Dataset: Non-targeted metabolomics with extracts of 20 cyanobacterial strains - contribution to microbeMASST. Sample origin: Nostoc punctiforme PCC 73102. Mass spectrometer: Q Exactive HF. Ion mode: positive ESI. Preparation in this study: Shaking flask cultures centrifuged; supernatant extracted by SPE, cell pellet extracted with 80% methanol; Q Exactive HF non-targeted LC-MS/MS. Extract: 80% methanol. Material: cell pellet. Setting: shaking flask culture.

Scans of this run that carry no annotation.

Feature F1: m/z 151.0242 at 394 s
| mass | Abund |
| :-: | :-: |
| 151.0241 | 100 |
| 95.0859 | 54 |
| 109.0651 | 26 |
| 107.0861 | 23 |
| 81.0704 | 20 |

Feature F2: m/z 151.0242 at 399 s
| mass | Abund |
| :-: | :-: |
| 151.0244 | 100 |
| 109.0653 | 49 |
| 95.0856 | 43 |
| 123.0805 | 39 |
| 81.0705 | 32 |
| 93.0704 | 31 |
| 105.0704 | 30 |
| 107.0858 | 29 |
| 125.1549 | 27 |

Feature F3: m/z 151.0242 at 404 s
| mass | Abund |
| :-: | :-: |
| 151.0245 | 100 |
| 109.0655 | 36 |
| 95.0858 | 33 |
| 93.0706 | 29 |
| 81.0703 | 27 |
| 109.1017 | 23 |
| 105.0703 | 23 |
| 67.0550 | 23 |
| 107.0855 | 23 |
| 95.0495 | 21 |
| 75.8903 | 20 |
| 128.0201 | 20 |
| 128.9896 | 19 |

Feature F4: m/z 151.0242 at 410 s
| mass | Abund |
| :-: | :-: |
| 151.0246 | 100 |
| 128.0195 | 63 |
| 95.0863 | 59 |
| 93.0703 | 58 |
| 81.0705 | 51 |
| 67.0549 | 39 |
| 109.0647 | 38 |
| 123.0809 | 37 |
| 107.0861 | 35 |
| 109.1022 | 34 |
| 143.1846 | 34 |
| 134.1487 | 31 |

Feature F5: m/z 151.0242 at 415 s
| mass | Abund |
| :-: | :-: |
| 151.0245 | 100 |
| 107.0860 | 40 |
| 81.0705 | 37 |
| 93.0700 | 36 |
| 105.0701 | 30 |

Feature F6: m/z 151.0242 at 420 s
| mass | Abund |
| :-: | :-: |
| 151.0244 | 100 |
| 93.0701 | 45 |
| 133.1013 | 41 |
| 81.0704 | 32 |
| 128.0194 | 28 |
| 123.1162 | 25 |
| 107.0856 | 22 |
| 109.0651 | 21 |
| 117.9664 | 20 |
| 74.0319 | 17 |

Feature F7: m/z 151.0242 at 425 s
| mass | Abund |
| :-: | :-: |
| 151.0244 | 100 |
| 93.0704 | 41 |
| 133.1014 | 38 |
| 109.0653 | 35 |
| 123.0807 | 35 |
| 81.0704 | 26 |
| 117.9673 | 23 |
| 128.0190 | 21 |
| 73.0477 | 21 |
| 74.0761 | 18 |

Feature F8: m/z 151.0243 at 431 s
| mass | Abund |
| :-: | :-: |
| 151.0242 | 100 |
| 128.0195 | 40 |
| 123.0801 | 40 |
| 95.0858 | 38 |
| 105.0697 | 36 |
| 93.0702 | 35 |
| 81.0703 | 33 |
| 109.0648 | 31 |
| 109.1013 | 24 |
| 110.9226 | 21 |
| 117.9788 | 20 |
| 58.9270 | 19 |
| 55.8939 | 19 |

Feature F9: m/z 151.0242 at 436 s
| mass | Abund |
| :-: | :-: |
| 151.0243 | 100 |
| 95.0864 | 33 |
| 109.0649 | 31 |
| 93.0706 | 24 |
| 109.1012 | 22 |
| 81.0703 | 22 |
| 128.0200 | 21 |

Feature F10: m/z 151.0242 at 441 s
| mass | Abund |
| :-: | :-: |
| 151.0245 | 100 |
| 95.0861 | 58 |
| 105.0702 | 47 |
| 95.0497 | 32 |
| 93.0704 | 32 |
| 117.9663 | 31 |
| 81.0700 | 30 |
| 123.0805 | 30 |
| 128.0195 | 29 |
| 109.1010 | 28 |

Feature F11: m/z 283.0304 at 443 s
| mass | Abund |
| :-: | :-: |
| 268.9777 | 100 |
| 266.9976 | 16 |
| 269.0096 | 4 |
| 222.8318 | 4 |
| 222.8073 | 3 |
| 187.1464 | 2 |

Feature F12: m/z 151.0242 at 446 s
| mass | Abund |
| :-: | :-: |
| 151.0242 | 100 |
| 109.0647 | 47 |
| 93.0704 | 32 |
| 105.0700 | 30 |
| 95.0858 | 29 |
| 123.0802 | 29 |
| 81.0703 | 27 |
| 128.0200 | 25 |
| 90.0983 | 25 |
| 118.0348 | 24 |
| 78.0301 | 23 |
| 100.0853 | 22 |

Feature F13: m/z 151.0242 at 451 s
| mass | Abund |
| :-: | :-: |
| 151.0245 | 100 |
| 95.0861 | 37 |
| 109.1011 | 37 |
| 81.0703 | 32 |
| 109.0654 | 29 |
| 128.0194 | 28 |
| 118.0356 | 27 |
| 61.9990 | 18 |

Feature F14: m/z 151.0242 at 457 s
| mass | Abund |
| :-: | :-: |
| 151.0242 | 100 |
| 109.0651 | 44 |
| 93.0702 | 33 |
| 95.0858 | 30 |
| 117.9664 | 27 |
| 128.0197 | 23 |
| 67.0547 | 22 |
| 123.0802 | 21 |
| 81.0703 | 21 |
| 79.0308 | 19 |
| 103.1012 | 17 |

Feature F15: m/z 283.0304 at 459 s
| mass | Abund |
| :-: | :-: |
| 268.9780 | 100 |
| 266.9979 | 13 |
| 268.9453 | 6 |
| 219.8963 | 6 |
| 219.9209 | 5 |
| 211.0566 | 3 |
| 52.9323 | 3 |

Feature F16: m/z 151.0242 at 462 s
| mass | Abund |
| :-: | :-: |
| 151.0240 | 100 |
| 81.0705 | 43 |
| 105.0702 | 40 |
| 95.0859 | 27 |
| 109.0650 | 25 |
| 93.0696 | 25 |
| 107.0859 | 24 |
| 72.0662 | 22 |
| 80.0307 | 21 |
| 67.0935 | 21 |

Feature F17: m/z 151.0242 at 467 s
| mass | Abund |
| :-: | :-: |
| 151.0242 | 100 |
| 81.0704 | 46 |
| 95.0858 | 42 |
| 109.0650 | 39 |
| 128.0191 | 30 |
| 72.0391 | 24 |

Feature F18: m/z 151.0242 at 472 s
| mass | Abund |
| :-: | :-: |
| 151.0245 | 100 |
| 95.0861 | 70 |
| 128.0192 | 45 |
| 109.0643 | 41 |
| 81.0702 | 36 |
| 67.0549 | 34 |
| 107.0859 | 30 |

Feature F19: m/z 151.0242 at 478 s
| mass | Abund |
| :-: | :-: |
| 151.0242 | 100 |
| 109.0650 | 33 |
| 81.0708 | 31 |
| 128.0183 | 27 |
| 80.9030 | 26 |
| 89.0233 | 25 |

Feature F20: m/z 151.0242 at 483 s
| mass | Abund |
| :-: | :-: |
| 151.0242 | 100 |
| 109.0649 | 88 |
| 81.0706 | 70 |
| 95.0860 | 65 |
| 123.0810 | 44 |
| 109.1009 | 41 |
| 105.0710 | 35 |

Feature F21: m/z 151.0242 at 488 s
| mass | Abund |
| :-: | :-: |
| 151.0244 | 100 |
| 128.0194 | 50 |
| 109.0649 | 40 |
| 95.0860 | 37 |
| 105.0699 | 36 |
| 107.0857 | 36 |
| 146.0293 | 26 |
| 81.0703 | 26 |

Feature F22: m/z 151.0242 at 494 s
| mass | Abund |
| :-: | :-: |
| 151.0240 | 100 |
| 109.0652 | 36 |
| 105.0701 | 34 |
| 95.0859 | 32 |
| 81.0704 | 29 |
| 123.0806 | 29 |
| 107.0858 | 25 |

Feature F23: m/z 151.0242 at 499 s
| mass | Abund |
| :-: | :-: |
| 151.0244 | 100 |
| 95.0859 | 75 |
| 133.1012 | 72 |
| 128.0190 | 67 |
| 109.0650 | 64 |
| 81.0704 | 50 |
| 109.1014 | 49 |
| 107.0857 | 48 |
| 105.0703 | 44 |
| 92.0110 | 37 |
| 113.9248 | 30 |

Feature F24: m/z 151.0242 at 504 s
| mass | Abund |
| :-: | :-: |
| 151.0243 | 100 |
| 95.0859 | 72 |
| 107.0860 | 48 |
| 109.0651 | 46 |
| 109.1016 | 39 |
| 81.0703 | 34 |
| 105.0703 | 32 |
| 128.0189 | 28 |
| 60.9840 | 26 |
| 126.1226 | 25 |

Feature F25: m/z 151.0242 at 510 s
| mass | Abund |
| :-: | :-: |
| 151.0246 | 100 |
| 107.0859 | 46 |
| 109.0657 | 43 |
| 128.0196 | 43 |
| 105.0704 | 36 |
| 81.0704 | 27 |
| 95.0858 | 26 |
| 78.9950 | 22 |

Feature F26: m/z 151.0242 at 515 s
| mass | Abund |
| :-: | :-: |
| 151.0244 | 100 |
| 109.0648 | 45 |
| 95.0859 | 43 |
| 109.1016 | 40 |
| 107.0855 | 34 |
| 128.0194 | 34 |
| 105.0703 | 34 |
| 81.0703 | 29 |
| 123.0800 | 26 |
| 93.0370 | 26 |
| 114.8859 | 25 |
| 56.9206 | 20 |

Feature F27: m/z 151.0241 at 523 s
| mass | Abund |
| :-: | :-: |
| 151.0243 | 100 |
| 109.0644 | 39 |
| 123.0807 | 28 |
| 95.0860 | 27 |
| 100.0246 | 26 |
| 141.8399 | 21 |

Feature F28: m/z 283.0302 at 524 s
| mass | Abund |
| :-: | :-: |
| 268.9780 | 100 |
| 266.9995 | 12 |
| 224.2931 | 5 |
| 182.6092 | 3 |
| 118.2931 | 3 |
| 63.2015 | 3 |
| 56.2893 | 3 |
| 64.2376 | 3 |
| 140.4150 | 3 |
| 70.9624 | 3 |

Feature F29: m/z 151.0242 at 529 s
| mass | Abund |
| :-: | :-: |
| 151.0243 | 100 |
| 109.0648 | 38 |
| 128.0197 | 33 |
| 81.0708 | 29 |
| 93.0550 | 27 |
| 95.0856 | 24 |
| 77.9309 | 21 |
| 62.0814 | 20 |

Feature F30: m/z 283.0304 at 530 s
| mass | Abund |
| :-: | :-: |
| 268.9780 | 100 |
| 267.0003 | 13 |
| 224.2911 | 5 |
| 118.6707 | 3 |
| 185.5721 | 3 |
| 83.9333 | 3 |
| 81.8385 | 3 |
| 74.4031 | 3 |
| 165.7079 | 3 |
| 54.4441 | 3 |
| 110.4379 | 3 |

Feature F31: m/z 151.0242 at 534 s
| mass | Abund |
| :-: | :-: |
| 151.0246 | 100 |
| 109.0651 | 40 |
| 81.0701 | 35 |
| 135.0285 | 27 |

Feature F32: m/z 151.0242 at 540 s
| mass | Abund |
| :-: | :-: |
| 151.0244 | 100 |
| 109.1011 | 59 |
| 109.0651 | 51 |
| 95.0862 | 43 |
| 105.0703 | 38 |
| 123.0806 | 37 |
| 128.0192 | 33 |
| 107.0860 | 30 |
| 67.0551 | 28 |
| 52.0830 | 24 |

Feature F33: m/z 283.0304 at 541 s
| mass | Abund |
| :-: | :-: |
| 268.9778 | 100 |
| 266.9997 | 12 |
| 224.4906 | 4 |
| 101.7854 | 3 |
| 105.4872 | 3 |
| 229.0587 | 3 |
| 134.1806 | 3 |
| 56.8640 | 3 |
| 65.3607 | 3 |
| 68.3812 | 3 |

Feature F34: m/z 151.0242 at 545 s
| mass | Abund |
| :-: | :-: |
| 151.0243 | 100 |
| 109.0644 | 47 |
| 128.0199 | 46 |
| 81.0700 | 44 |
| 109.1014 | 42 |
| 139.9297 | 37 |
| 95.0857 | 36 |
| 146.0297 | 35 |
| 95.0502 | 34 |
| 72.0745 | 29 |

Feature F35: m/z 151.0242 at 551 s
| mass | Abund |
| :-: | :-: |
| 151.0240 | 100 |
| 105.0703 | 44 |
| 95.0859 | 39 |
| 128.0197 | 32 |
| 123.0814 | 30 |
| 109.1011 | 29 |
| 109.0648 | 28 |
| 93.0546 | 21 |
| 140.1094 | 21 |

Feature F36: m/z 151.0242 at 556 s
| mass | Abund |
| :-: | :-: |
| 151.0247 | 100 |
| 95.0860 | 48 |
| 109.0646 | 34 |
| 81.0704 | 34 |
| 128.0198 | 29 |
| 93.0702 | 27 |
| 67.0548 | 26 |
| 123.0803 | 24 |
| 107.0857 | 23 |
| 102.9948 | 21 |
| 69.9685 | 21 |
| 84.0224 | 18 |

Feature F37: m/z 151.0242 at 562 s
| mass | Abund |
| :-: | :-: |
| 151.0246 | 100 |
| 95.0861 | 61 |
| 67.0549 | 39 |
| 81.0703 | 36 |
| 123.1170 | 34 |
| 109.0656 | 31 |
| 93.1024 | 31 |
| 90.1277 | 29 |
| 128.0202 | 28 |
| 123.0807 | 26 |
| 105.0702 | 24 |
| 55.9958 | 21 |

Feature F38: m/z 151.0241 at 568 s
| mass | Abund |
| :-: | :-: |
| 151.0238 | 100 |
| 128.0192 | 44 |
| 95.0861 | 37 |
| 81.0704 | 31 |
| 109.0650 | 30 |
| 105.0703 | 23 |

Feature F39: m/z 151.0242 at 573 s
| mass | Abund |
| :-: | :-: |
| 151.0242 | 100 |
| 95.0857 | 51 |
| 128.0191 | 42 |
| 81.0704 | 33 |
| 123.0798 | 28 |
| 109.1018 | 24 |
| 123.1171 | 23 |
| 107.0859 | 20 |

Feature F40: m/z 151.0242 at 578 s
| mass | Abund |
| :-: | :-: |
| 151.0244 | 100 |
| 95.0858 | 53 |
| 81.0705 | 34 |
| 109.1017 | 30 |
| 128.0196 | 27 |
| 136.0782 | 23 |
| 86.9934 | 23 |
| 123.0811 | 21 |
| 65.0982 | 21 |
| 50.0748 | 20 |

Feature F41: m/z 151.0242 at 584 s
| mass | Abund |
| :-: | :-: |
| 151.0245 | 100 |
| 95.0858 | 39 |
| 109.1018 | 38 |
| 109.0654 | 27 |

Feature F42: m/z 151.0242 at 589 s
| mass | Abund |
| :-: | :-: |
| 151.0244 | 100 |
| 109.1018 | 42 |
| 107.0858 | 38 |
| 109.0649 | 37 |
| 81.0705 | 36 |
| 78.8955 | 32 |
| 95.0861 | 32 |
| 100.0248 | 29 |
| 120.8962 | 29 |
| 102.9709 | 26 |

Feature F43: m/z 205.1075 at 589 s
| mass | Abund |
| :-: | :-: |
| 171.0139 | 100 |
| 155.0191 | 25 |
| 197.0658 | 22 |
| 153.0034 | 19 |
| 137.0083 | 5 |
| 179.0550 | 3 |
| 181.0714 | 3 |
| 167.0544 | 2 |
| 149.1328 | 2 |

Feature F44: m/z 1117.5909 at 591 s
| mass | Abund |
| :-: | :-: |
| 541.2994 | 100 |
| 1117.5902 | 62 |
| 488.2115 | 21 |
| 325.1480 | 17 |
| 358.2107 | 15 |
| 599.2789 | 14 |
| 86.0969 | 7 |
| 541.2075 | 5 |
| 308.1212 | 5 |
| 279.1416 | 4 |
| 442.2072 | 3 |
| 224.2730 | 3 |
| 349.0011 | 3 |
| 113.9707 | 3 |

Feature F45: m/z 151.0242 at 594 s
| mass | Abund |
| :-: | :-: |
| 151.0240 | 100 |
| 95.0860 | 56 |
| 128.0189 | 47 |
| 109.0650 | 45 |
| 81.0702 | 44 |
| 105.0700 | 43 |
| 123.0806 | 37 |

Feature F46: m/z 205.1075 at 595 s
| mass | Abund |
| :-: | :-: |
| 171.0139 | 100 |
| 155.0190 | 26 |
| 197.0658 | 22 |
| 153.0033 | 19 |
| 137.0085 | 7 |
| 181.0712 | 3 |
| 167.0549 | 2 |

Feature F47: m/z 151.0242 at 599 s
| mass | Abund |
| :-: | :-: |
| 151.0243 | 100 |
| 95.0859 | 47 |
| 109.1015 | 46 |
| 128.0193 | 40 |
| 139.0384 | 35 |
| 81.0704 | 35 |
| 93.0370 | 33 |
| 64.9581 | 30 |

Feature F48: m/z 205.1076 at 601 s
| mass | Abund |
| :-: | :-: |
| 171.0139 | 100 |
| 155.0189 | 21 |
| 197.0660 | 20 |
| 153.0036 | 18 |
| 137.0087 | 4 |

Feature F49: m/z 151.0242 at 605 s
| mass | Abund |
| :-: | :-: |
| 151.0242 | 100 |
| 109.0648 | 61 |
| 93.0702 | 47 |
| 109.1024 | 46 |
| 128.0194 | 46 |
| 67.0549 | 41 |
| 105.0702 | 38 |
| 121.0856 | 33 |

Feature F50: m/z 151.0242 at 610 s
| mass | Abund |
| :-: | :-: |
| 151.0245 | 100 |
| 123.0805 | 36 |
| 109.0650 | 31 |
| 128.0191 | 29 |
| 95.0861 | 28 |
| 105.0704 | 26 |
| 100.0246 | 20 |
| 74.9641 | 20 |

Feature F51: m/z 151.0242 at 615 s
| mass | Abund |
| :-: | :-: |
| 151.0241 | 100 |
| 95.0858 | 80 |
| 81.0702 | 79 |
| 109.0652 | 78 |
| 109.1018 | 46 |
| 128.0195 | 46 |
| 93.0705 | 41 |
| 105.0697 | 36 |

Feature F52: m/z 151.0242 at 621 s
| mass | Abund |
| :-: | :-: |
| 151.0245 | 100 |
| 95.0863 | 84 |
| 100.0247 | 68 |
| 81.0703 | 65 |
| 109.0651 | 50 |
| 128.0188 | 48 |
| 79.0548 | 47 |
| 81.9727 | 44 |

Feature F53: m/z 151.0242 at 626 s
| mass | Abund |
| :-: | :-: |
| 151.0241 | 100 |
| 109.0647 | 50 |
| 128.0195 | 42 |
| 95.0859 | 40 |
| 67.0549 | 39 |
| 81.0705 | 35 |
| 109.1010 | 32 |
| 100.0253 | 27 |
| 82.9268 | 23 |
| 112.0209 | 22 |
| 133.1004 | 22 |

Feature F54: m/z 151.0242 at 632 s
| mass | Abund |
| :-: | :-: |
| 151.0238 | 100 |
| 95.0859 | 68 |
| 109.0651 | 54 |
| 81.0702 | 39 |
| 95.0495 | 36 |
| 105.0698 | 33 |
| 100.0248 | 31 |
| 103.0754 | 28 |
| 92.0069 | 28 |

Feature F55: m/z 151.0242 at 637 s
| mass | Abund |
| :-: | :-: |
| 151.0239 | 100 |
| 109.0653 | 76 |
| 95.0858 | 67 |
| 81.0705 | 62 |
| 128.0200 | 51 |
| 146.0297 | 44 |
| 95.0496 | 35 |
| 109.1021 | 33 |

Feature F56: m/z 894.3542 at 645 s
| mass | Abund |
| :-: | :-: |
| 335.1668 | 100 |
| 334.1587 | 26 |
| 185.9606 | 19 |
| 275.9918 | 14 |
| 203.9724 | 10 |
| 333.1497 | 8 |
| 378.1874 | 7 |
| 287.9946 | 7 |
| 173.9611 | 6 |
| 215.9715 | 6 |
| 303.3381 | 5 |
| 186.9683 | 5 |
| 256.0760 | 5 |
| 337.2720 | 4 |

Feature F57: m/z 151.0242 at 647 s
| mass | Abund |
| :-: | :-: |
| 151.0245 | 100 |
| 95.0858 | 95 |
| 81.0705 | 92 |
| 67.0548 | 81 |
| 109.0651 | 57 |
| 109.1014 | 56 |
| 128.0195 | 53 |
| 93.0699 | 39 |
| 123.0810 | 39 |
| 73.0473 | 33 |
| 133.1007 | 33 |
| 76.8983 | 32 |

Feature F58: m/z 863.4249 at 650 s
| mass | Abund |
| :-: | :-: |
| 863.4250 | 100 |
| 539.3199 | 26 |
| 701.3701 | 19 |
| 220.8157 | 7 |
| 220.8413 | 5 |
| 95.9335 | 5 |
| 782.2280 | 4 |
| 527.2706 | 4 |
| 781.3023 | 3 |
| 391.9909 | 3 |
| 765.0565 | 3 |
| 98.0341 | 3 |
| 514.5128 | 3 |
| 303.3447 | 3 |

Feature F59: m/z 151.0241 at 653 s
| mass | Abund |
| :-: | :-: |
| 151.0241 | 100 |
| 95.0865 | 91 |
| 81.0703 | 74 |
| 109.0653 | 60 |
| 123.0808 | 55 |
| 128.0194 | 54 |
| 121.8896 | 38 |
| 55.0555 | 37 |

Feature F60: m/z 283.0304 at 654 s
| mass | Abund |
| :-: | :-: |
| 268.9780 | 100 |
| 266.9988 | 13 |
| 57.0708 | 9 |
| 224.2707 | 7 |
| 69.0704 | 6 |
| 139.9410 | 5 |
